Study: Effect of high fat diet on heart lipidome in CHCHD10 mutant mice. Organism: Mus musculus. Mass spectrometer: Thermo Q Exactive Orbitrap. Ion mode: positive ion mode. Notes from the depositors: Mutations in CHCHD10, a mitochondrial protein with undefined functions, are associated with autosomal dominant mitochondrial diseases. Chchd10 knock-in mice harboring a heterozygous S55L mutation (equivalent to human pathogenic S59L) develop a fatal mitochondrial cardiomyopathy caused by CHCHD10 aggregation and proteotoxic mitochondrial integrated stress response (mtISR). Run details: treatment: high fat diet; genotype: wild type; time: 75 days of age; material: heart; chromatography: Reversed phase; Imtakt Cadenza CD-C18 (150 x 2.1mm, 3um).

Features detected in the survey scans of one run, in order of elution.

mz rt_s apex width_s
800.572 346 7.7e5 8
556.303 346 5.2e5 7
645.333 346 3.7e5 8
494.383 347 6.6e5 11
485.287 348 4.9e6 7
467.276 348 4.7e6 7
313.273 348 4.1e6 7
507.269 348 3.6e6 7
449.266 348 2.4e6 7
529.251 348 1.2e6 7
756.546 348 1.1e6 7
515.383 348 7.6e5 7
810.599 348 5.1e5 13
523.243 348 5.1e5 7
508.339 349 3.4e6 9
302.305 349 2.4e6 8
284.294 349 6.7e5 7
786.600 349 4.7e5 12
834.601 349 3.6e5 13
807.571 349 3.5e5 14
782.568 349 3.4e5 15
553.327 351 5.3e5 12
531.346 351 5.1e5 11
485.304 351 4.5e5 10
598.350 351 4.3e5 8
712.520 352 1.6e6 7
504.308 352 5.6e5 17
507.286 352 5.0e5 10
355.241 352 3.9e5 10
550.290 353 2.6e6 8
387.289 353 7.5e5 7
572.272 353 6.6e5 8
504.344 354 1.1e6 7
412.342 354 5.0e5 8
566.264 354 4.4e5 8
534.295 355 2.3e6 7
668.494 355 2.0e6 7
342.336 355 1.0e6 7
518.321 357 6.8e6 7
270.315 357 2.1e6 10
365.305 357 4.2e5 8
329.211 358 3.1e5 7
319.224 358 3.1e5 10
450.357 359 6.7e6 8
624.467 359 1.6e6 8
475.297 359 4.1e5 7
256.299 360 7.7e5 10
491.292 360 6.0e5 7
506.361 360 4.4e5 8
594.352 361 2.0e6 8
610.327 361 6.2e5 8
732.546 361 3.8e5 8
368.352 362 2.7e6 7
580.441 364 1.5e6 8
664.296 364 3.8e5 5
688.519 364 3.5e5 6
438.357 364 3.1e5 7
658.509 364 3.0e5 24
530.402 365 6.0e6 8
629.314 365 9.6e5 6
612.324 365 7.7e5 5
567.354 365 5.6e5 6
552.383 365 5.5e5 6
1065.684 366 2.3e6 6
528.392 366 1.5e6 7
504.344 366 1.2e6 9
1050.746 366 5.5e5 4
556.441 366 3.1e5 33
1043.702 367 4.5e6 6
462.297 368 2.1e6 7
1055.642 368 1.5e6 8
778.994 368 1.1e6 7
536.415 368 9.9e5 7
638.278 368 6.5e5 9
810.600 368 5.6e5 6
939.699 369 1.8e6 6
580.360 369 1.3e6 12
1026.659 369 1.3e6 7
580.292 369 1.1e6 10
454.292 369 9.8e5 8
644.494 369 5.3e5 9
478.328 371 6.2e6 8
1029.626 371 5.9e6 7
1014.154 371 3.4e6 7
765.986 371 3.1e6 7
1019.130 371 1.7e6 6
1018.127 371 1.1e6 5
1002.657 371 1.1e6 5
1067.699 371 9.7e5 12
781.954 371 8.7e5 5
965.715 372 2.6e6 7
586.307 372 1.6e6 10
515.313 372 1.5e6 8
1098.627 372 1.2e6 8
1044.582 372 9.6e5 6
651.444 372 8.0e5 8
452.373 373 3.7e6 8
530.323 373 2.2e6 8
627.407 373 5.3e5 8
523.801 373 4.9e5 7
